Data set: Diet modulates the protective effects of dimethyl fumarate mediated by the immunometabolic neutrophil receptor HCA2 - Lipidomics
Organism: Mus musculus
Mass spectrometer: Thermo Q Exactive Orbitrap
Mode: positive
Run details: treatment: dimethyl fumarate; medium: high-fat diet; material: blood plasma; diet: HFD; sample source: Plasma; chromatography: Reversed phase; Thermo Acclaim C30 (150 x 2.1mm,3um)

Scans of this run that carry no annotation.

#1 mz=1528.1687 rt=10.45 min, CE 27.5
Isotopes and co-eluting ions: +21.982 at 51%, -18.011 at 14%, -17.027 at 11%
# Mass	I
125.000	0.04
146.983	0.10
184.074	1.00
198.089	0.04
573.484	0.04
756.550	0.03

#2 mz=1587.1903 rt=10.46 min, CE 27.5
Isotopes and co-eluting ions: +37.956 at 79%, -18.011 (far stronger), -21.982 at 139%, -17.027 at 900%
# Mass	I
112.917	0.04
146.982	0.26
184.074	1.00
230.493	0.05
243.968	0.06
268.448	0.06
570.520	0.34
573.493	0.07
673.519	0.36
694.515	0.32
753.587	0.09
756.556	0.11
797.507	0.12

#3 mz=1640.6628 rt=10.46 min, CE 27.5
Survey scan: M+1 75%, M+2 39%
# Mass	I
124.575	0.08
146.982	0.64
184.074	0.34
198.091	0.10
304.003	0.11
324.821	0.12
336.474	0.13
446.159	0.12
450.219	0.14
551.505	0.17
573.485	0.27
673.520	1.00
674.527	0.34
797.517	0.41
856.584	0.27
942.118	0.16
1293.490	0.17
1427.427	0.17

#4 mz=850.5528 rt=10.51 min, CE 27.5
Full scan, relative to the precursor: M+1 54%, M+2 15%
# Mass	I
81.070	0.03
86.097	0.29
91.948	0.05
91.954	0.06
146.982	1.00
184.074	0.09
222.014	0.08
577.520	0.27
599.503	0.67
723.496	0.31
782.567	0.24

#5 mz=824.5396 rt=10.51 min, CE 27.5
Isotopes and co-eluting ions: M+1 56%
# Mass	I
86.097	0.16
91.949	0.08
91.955	0.05
146.982	0.45
184.074	1.00
185.077	0.15
186.079	0.07
551.505	0.15
573.488	0.18
697.477	0.12
756.549	0.10

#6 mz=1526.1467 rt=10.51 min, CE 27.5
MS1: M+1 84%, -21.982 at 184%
# Mass	I
146.982	0.44
184.074	1.00
465.496	0.07
467.256	0.10
561.516	0.08
573.483	0.08
577.517	0.09
587.539	0.08
599.500	0.16
707.498	0.33
723.492	0.16
733.510	0.11
766.573	0.11
770.296	0.09
782.567	0.13
1399.201	0.08

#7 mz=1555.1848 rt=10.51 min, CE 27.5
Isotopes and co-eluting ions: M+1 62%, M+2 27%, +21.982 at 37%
# Mass	I
146.982	0.22
184.074	1.00
185.078	0.08
198.090	0.04
573.488	0.07
577.525	0.04
599.506	0.09
600.508	0.04
649.523	0.03
673.528	0.06
697.482	0.04
723.496	0.07
756.557	0.05
782.574	0.09
783.580	0.06
875.354	0.03
1006.813	0.04
1015.269	0.04

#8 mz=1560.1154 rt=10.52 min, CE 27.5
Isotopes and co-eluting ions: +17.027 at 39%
# Mass	I
146.982	0.15
184.074	1.00
295.355	0.03
599.503	0.09
723.493	0.05
756.561	0.05
782.569	0.05
784.978	0.04
1034.791	0.04
1475.390	0.05

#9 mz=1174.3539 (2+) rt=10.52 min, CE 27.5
# Mass	I
211.501	0.18
224.916	0.21
346.824	0.21
551.510	0.33
599.505	0.61
649.525	1.00
697.489	0.53
723.495	0.41
756.552	0.47
757.562	0.44
773.518	0.41
782.575	0.73
972.021	0.33
1032.009	0.27
1444.346	0.28
1696.714	0.32

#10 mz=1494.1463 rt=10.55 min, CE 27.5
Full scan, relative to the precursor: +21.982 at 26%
# Mass	I
184.074	1.00

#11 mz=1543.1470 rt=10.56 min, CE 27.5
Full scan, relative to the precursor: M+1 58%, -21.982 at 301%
# Mass	I
146.982	1.00
184.074	0.14
198.089	0.09
467.254	0.04
577.520	0.28
578.523	0.17
599.503	0.72
600.506	0.44
723.495	0.42
724.499	0.25
782.569	0.40
783.571	0.29

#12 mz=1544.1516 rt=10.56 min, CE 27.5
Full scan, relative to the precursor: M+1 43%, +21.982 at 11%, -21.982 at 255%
# Mass	I
146.982	1.00
184.074	0.96
198.089	0.10
467.257	0.05
577.521	0.27
578.525	0.27
579.525	0.09
599.503	0.70
600.506	0.71
601.511	0.27
723.495	0.37
724.499	0.45
725.501	0.18
782.569	0.37
783.572	0.46
784.576	0.21

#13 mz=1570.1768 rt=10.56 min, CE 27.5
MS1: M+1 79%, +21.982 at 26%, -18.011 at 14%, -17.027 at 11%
# Mass	I
184.074	1.00

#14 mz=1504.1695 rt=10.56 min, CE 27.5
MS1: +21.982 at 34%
# Mass	I
184.074	1.00
185.077	0.06

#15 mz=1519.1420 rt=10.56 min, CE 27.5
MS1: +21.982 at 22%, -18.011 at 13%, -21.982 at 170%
# Mass	I
146.982	0.10
184.074	1.00
760.585	0.03

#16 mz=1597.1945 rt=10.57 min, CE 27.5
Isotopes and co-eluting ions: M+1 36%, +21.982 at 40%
# Mass	I
125.000	0.04
146.982	0.04
184.074	1.00
185.077	0.17
198.090	0.03
599.507	0.03
723.501	0.03

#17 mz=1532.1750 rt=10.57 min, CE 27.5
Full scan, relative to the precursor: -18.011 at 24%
# Mass	I
125.000	0.03
146.982	0.13
184.074	1.00
185.078	0.07
198.090	0.04
504.344	0.04
577.517	0.04
599.502	0.09
600.506	0.03
723.494	0.07
782.569	0.06
783.574	0.04

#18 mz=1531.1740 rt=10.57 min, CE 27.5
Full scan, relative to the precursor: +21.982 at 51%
# Mass	I
125.000	0.03
146.982	0.17
184.074	1.00
185.077	0.04
198.089	0.05
577.520	0.04
599.500	0.10
600.510	0.04
723.496	0.05
782.565	0.06
783.564	0.03

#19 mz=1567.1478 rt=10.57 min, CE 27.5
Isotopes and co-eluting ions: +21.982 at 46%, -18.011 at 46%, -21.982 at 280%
# Mass	I
146.982	1.00
184.074	0.95
198.089	0.13
573.490	0.13
577.519	0.42
599.502	0.86
600.508	0.24
649.518	0.27
673.522	0.32
674.515	0.15
697.487	0.12
723.492	0.53
756.558	0.19
773.523	0.14
782.567	0.44
783.572	0.18
997.864	0.12
1327.325	0.12

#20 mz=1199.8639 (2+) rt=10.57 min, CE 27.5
# Mass	I
238.971	0.08
241.618	0.08
301.440	0.07
416.800	0.09
456.571	0.11
577.523	0.35
599.504	0.94
600.503	0.22
673.522	0.90
674.521	0.24
723.496	0.85
724.500	0.20
782.573	1.00
783.574	0.27
797.508	0.43
798.523	0.22
856.590	0.27
2224.567	0.15

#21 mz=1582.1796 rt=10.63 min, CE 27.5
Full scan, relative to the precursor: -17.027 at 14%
# Mass	I
125.000	0.03
146.981	0.05
184.074	1.00
185.077	0.05

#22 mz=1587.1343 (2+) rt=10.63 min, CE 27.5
# Mass	I
447.837	0.19
577.524	0.31
599.506	0.78
600.511	0.52
723.499	1.00
760.592	0.57
761.599	0.67
782.574	0.74
783.577	0.76
870.765	0.24

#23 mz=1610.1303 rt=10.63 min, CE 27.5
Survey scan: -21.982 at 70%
# Mass	I
118.136	0.04
146.982	0.73
184.074	0.34
185.078	0.06
198.089	0.07
216.849	0.06
268.007	0.06
304.539	0.06
370.689	0.06
577.521	0.33
599.504	1.00
723.494	0.65
782.568	0.86
897.461	0.08

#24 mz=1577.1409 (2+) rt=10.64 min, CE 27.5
# Mass	I
577.522	0.21
578.524	0.07
599.504	0.70
600.508	0.31
601.513	0.03
694.444	0.03
723.496	0.59
724.504	0.27
782.571	1.00
783.572	0.50
784.578	0.05
1224.449	0.04
1460.460	0.04
1542.172	0.05
1543.142	0.05

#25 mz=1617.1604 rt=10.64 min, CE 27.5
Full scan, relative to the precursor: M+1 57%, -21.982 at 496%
# Mass	I
127.003	0.11
146.982	0.80
175.221	0.14
184.073	0.24
220.349	0.13
425.378	0.18
599.507	0.80
600.509	0.30
601.244	0.18
673.521	1.00
674.526	0.51
723.500	0.39
763.914	0.21
782.570	0.46
796.036	0.19
797.514	0.32
798.518	0.27

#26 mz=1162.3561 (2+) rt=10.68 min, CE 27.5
# Mass	I
198.089	0.03
467.254	0.04
577.521	0.34
578.524	0.09
599.503	1.00
600.507	0.26
723.496	0.72
724.499	0.21
782.570	0.88
783.573	0.29

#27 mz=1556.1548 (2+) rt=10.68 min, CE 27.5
# Mass	I
577.521	0.27
578.523	0.08
599.502	0.66
600.506	0.29
625.519	0.22
626.524	0.09
723.496	0.58
724.500	0.28
749.510	0.18
750.518	0.08
782.570	1.00
783.573	0.44
808.586	0.27
809.590	0.14
1240.684	0.04
1855.766	0.05
2032.096	0.04
2086.386	0.04

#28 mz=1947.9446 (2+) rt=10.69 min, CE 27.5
# Mass	I
320.467	0.05
397.716	0.05
466.187	0.05
577.523	0.17
599.500	0.50
600.509	0.15
649.521	0.11
698.109	0.05
723.497	0.57
724.496	0.20
773.509	0.09
782.569	1.00
783.574	0.29
832.587	0.14
833.581	0.05
2087.769	0.07
2223.115	0.06
3893.771	0.08

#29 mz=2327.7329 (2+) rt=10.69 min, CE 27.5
# Mass	I
577.517	0.09
599.503	0.58
600.507	0.18
649.520	0.08
723.496	0.73
724.506	0.19
782.571	1.00
783.572	0.42
784.589	0.10
808.589	0.26
1099.578	0.09
1373.800	0.08
1542.155	0.10
1544.147	0.09
1982.966	0.09

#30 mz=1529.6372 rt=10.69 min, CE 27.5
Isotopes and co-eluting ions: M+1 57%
# Mass	I
125.000	0.05
146.982	0.31
152.303	0.03
184.074	1.00
185.077	0.06
527.040	0.03
551.500	0.03
573.480	0.04
577.519	0.12
599.503	0.25
600.506	0.08
697.479	0.05
723.496	0.19
724.498	0.04
782.570	0.17
783.573	0.05

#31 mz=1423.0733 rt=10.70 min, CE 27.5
# Mass	I
146.982	1.00
343.702	0.09
382.988	0.09
577.522	0.38
599.503	0.98
709.301	0.10
723.495	0.53
782.571	0.41

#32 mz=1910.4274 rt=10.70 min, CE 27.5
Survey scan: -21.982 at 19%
# Mass	I
146.982	0.80
184.074	0.46
198.089	0.14
573.491	0.20
577.525	0.26
578.529	0.13
599.502	1.00
600.508	0.35
697.484	0.15
723.497	0.76
724.501	0.23
756.554	0.17
757.570	0.13
779.698	0.12
782.573	0.88
783.573	0.45
1145.289	0.12
1197.837	0.11

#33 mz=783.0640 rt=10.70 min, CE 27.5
# Mass	I
86.097	0.30
91.950	0.04
95.086	0.04
146.982	1.00
184.074	0.23
577.522	0.17
599.503	0.32
600.501	0.04
723.495	0.08

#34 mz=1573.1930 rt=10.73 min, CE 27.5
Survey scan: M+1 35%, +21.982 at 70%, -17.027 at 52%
# Mass	I
184.074	1.00
185.077	0.12
186.078	0.04

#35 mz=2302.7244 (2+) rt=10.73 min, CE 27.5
# Mass	I
577.521	0.14
599.505	0.44
600.513	0.08
723.495	0.56
724.501	0.10
774.603	0.06
782.569	1.00
783.573	0.22
863.821	0.06
1085.454	0.06
1106.802	0.05
1542.154	0.09
1559.726	0.06
1596.678	0.05
1873.961	0.06
2079.722	0.06
2839.293	0.06
3283.342	0.07

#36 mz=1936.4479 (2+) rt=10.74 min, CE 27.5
# Mass	I
577.524	0.16
578.525	0.07
599.504	0.49
600.505	0.20
625.519	0.14
649.524	0.10
723.496	0.57
724.508	0.19
749.513	0.09
756.560	0.09
760.587	0.08
782.569	1.00
783.570	0.36
784.575	0.11
808.587	0.20
809.599	0.08
810.602	0.08
1543.158	0.07

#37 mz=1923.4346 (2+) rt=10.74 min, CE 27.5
# Mass	I
264.401	0.05
527.699	0.07
577.521	0.14
589.644	0.07
599.503	0.63
600.512	0.24
723.495	0.58
724.500	0.22
782.569	1.00
783.574	0.46
784.576	0.08
832.601	0.06
875.032	0.07
1189.530	0.06
1542.136	0.07
1543.169	0.09
2306.761	0.09
3571.608	0.08

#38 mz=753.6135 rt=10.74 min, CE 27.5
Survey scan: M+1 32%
# Mass	I
86.097	0.04
184.074	1.00

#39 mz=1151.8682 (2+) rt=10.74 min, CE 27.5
# Mass	I
179.317	0.25
184.074	1.00
193.403	0.25
236.658	0.27
272.891	0.36
300.263	0.30
455.568	0.30
779.516	0.38
1360.834	0.44
1909.026	0.43

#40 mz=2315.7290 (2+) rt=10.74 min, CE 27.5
# Mass	I
404.294	0.26
529.680	0.31
573.592	0.27
599.505	0.52
643.422	0.26
649.517	0.31
723.493	0.54
735.690	0.29
782.569	1.00
832.578	0.30
2161.665	0.43
3236.256	0.45

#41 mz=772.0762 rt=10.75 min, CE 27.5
# Mass	I
91.954	0.05
184.074	1.00
185.077	0.11

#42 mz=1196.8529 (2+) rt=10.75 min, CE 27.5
# Mass	I
209.548	0.34
261.202	0.37
291.453	0.40
599.503	0.56
655.719	0.54
721.584	0.50
723.493	0.92
782.560	1.00
1048.231	0.56
1275.471	0.65
1338.454	0.56
1872.619	0.68

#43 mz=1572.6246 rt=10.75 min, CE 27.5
# Mass	I
125.000	0.03
184.074	1.00
185.077	0.10

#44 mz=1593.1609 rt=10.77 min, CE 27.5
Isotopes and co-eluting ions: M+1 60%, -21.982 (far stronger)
# Mass	I
146.982	0.77
184.074	1.00
198.090	0.08
577.524	0.20
578.521	0.16
599.503	0.57
600.506	0.30
627.540	0.08
649.519	1.00
650.523	0.66
723.495	0.32
724.499	0.21
773.513	0.41
774.515	0.29
782.572	0.28
783.575	0.19
832.584	0.22
833.592	0.19

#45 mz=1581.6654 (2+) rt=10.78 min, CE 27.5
# Mass	I
281.759	0.23
599.506	0.61
649.522	1.00
650.528	0.26
723.493	0.72
760.588	0.30
773.513	0.65
782.575	0.78
810.603	0.66
832.586	0.84
1679.871	0.27

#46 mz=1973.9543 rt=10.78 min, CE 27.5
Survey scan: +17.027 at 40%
# Mass	I
146.982	0.36
152.401	0.10
184.074	1.00
184.169	0.11
198.089	0.12
207.770	0.11
339.979	0.13
599.501	0.38
649.519	0.57
710.769	0.15
782.572	0.25
1068.624	0.16

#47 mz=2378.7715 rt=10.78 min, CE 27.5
# Mass	I
163.696	0.10
184.074	0.99
198.089	0.17
301.146	0.15
399.420	0.15
572.593	0.17
599.505	0.53
649.518	1.00
650.521	0.42
687.640	0.15
723.500	0.32
773.512	0.42
782.574	0.48
783.585	0.18
827.406	0.16
832.590	0.55
1013.767	0.16
1784.543	0.20

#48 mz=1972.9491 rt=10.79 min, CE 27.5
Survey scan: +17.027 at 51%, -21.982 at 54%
# Mass	I
146.982	0.47
153.305	0.25
179.674	0.31
184.074	1.00
202.845	0.24
225.873	0.25
349.454	0.36
431.251	0.35
445.411	0.35
584.040	0.38
641.215	0.35
698.843	0.35
722.228	0.35
782.566	0.46
1060.455	0.38
1704.792	0.51

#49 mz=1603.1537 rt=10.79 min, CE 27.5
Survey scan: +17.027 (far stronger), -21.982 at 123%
# Mass	I
125.000	0.04
184.074	1.00
185.077	0.05

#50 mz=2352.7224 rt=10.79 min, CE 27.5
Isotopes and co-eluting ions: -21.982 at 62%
# Mass	I
184.074	1.00
198.755	0.26
258.118	0.22
1505.759	0.33

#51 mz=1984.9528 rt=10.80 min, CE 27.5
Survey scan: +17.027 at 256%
# Mass	I
137.638	0.14
139.107	0.21
140.308	0.14
173.095	0.17
175.789	0.16
184.074	1.00
249.519	0.22
258.961	0.22
353.013	0.28
698.431	0.36
815.523	0.31

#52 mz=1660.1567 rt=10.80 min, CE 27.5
# Mass	I
136.730	0.21
149.558	0.32
184.074	1.00
220.230	0.34
437.249	0.36
444.921	0.41
496.475	0.43
559.579	0.48
835.008	0.57
1027.465	0.45

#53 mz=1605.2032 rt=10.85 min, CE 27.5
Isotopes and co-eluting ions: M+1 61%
# Mass	I
125.000	0.03
184.074	1.00
185.077	0.06

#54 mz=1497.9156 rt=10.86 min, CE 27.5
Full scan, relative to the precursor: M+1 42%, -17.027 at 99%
# Mass	I
106.925	0.12
126.056	0.29
138.055	0.15
143.935	0.12
144.066	0.20
168.066	0.14
186.077	0.53
204.087	1.00
262.253	0.24
264.270	0.61
1281.609	0.18

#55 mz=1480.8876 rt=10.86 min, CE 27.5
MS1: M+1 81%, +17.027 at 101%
# Mass	I
126.055	0.20
138.055	0.27
144.066	0.19
174.906	0.08
186.077	0.58
204.087	1.00
213.246	0.08
227.922	0.07
262.253	0.25
264.269	0.54
290.087	0.11
315.851	0.09
344.202	0.09
371.395	0.09
393.437	0.09
610.588	0.11
638.694	0.08
765.409	0.08

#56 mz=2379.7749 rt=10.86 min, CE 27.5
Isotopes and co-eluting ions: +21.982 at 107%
# Mass	I
175.456	0.07
184.074	1.00
389.411	0.09
464.137	0.09
507.234	0.15
810.605	0.11
861.043	0.10
869.474	0.11

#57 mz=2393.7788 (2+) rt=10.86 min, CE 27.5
# Mass	I
378.159	0.42
433.604	0.41
458.828	0.61
736.828	0.50
798.353	0.52
810.605	1.00
832.586	0.81
3122.477	0.67

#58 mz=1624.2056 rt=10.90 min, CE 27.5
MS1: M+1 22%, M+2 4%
# Mass	I
125.000	0.03
184.074	1.00
185.077	0.19
186.078	0.09

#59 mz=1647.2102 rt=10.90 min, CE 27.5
# Mass	I
125.000	0.04
184.074	1.00
185.077	0.06
198.090	0.06
506.362	0.06
526.332	0.13

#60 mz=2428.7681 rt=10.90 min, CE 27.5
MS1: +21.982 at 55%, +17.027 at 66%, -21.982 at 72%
# Mass	I
184.074	0.38
198.089	0.11
341.308	0.04
577.523	0.04
599.504	0.11
627.540	0.08
649.518	1.00
650.523	0.37
651.530	0.04
723.496	0.08
773.511	0.44
773.641	0.03
774.514	0.18
782.576	0.09
783.569	0.05
832.585	0.43
833.586	0.16
834.595	0.05
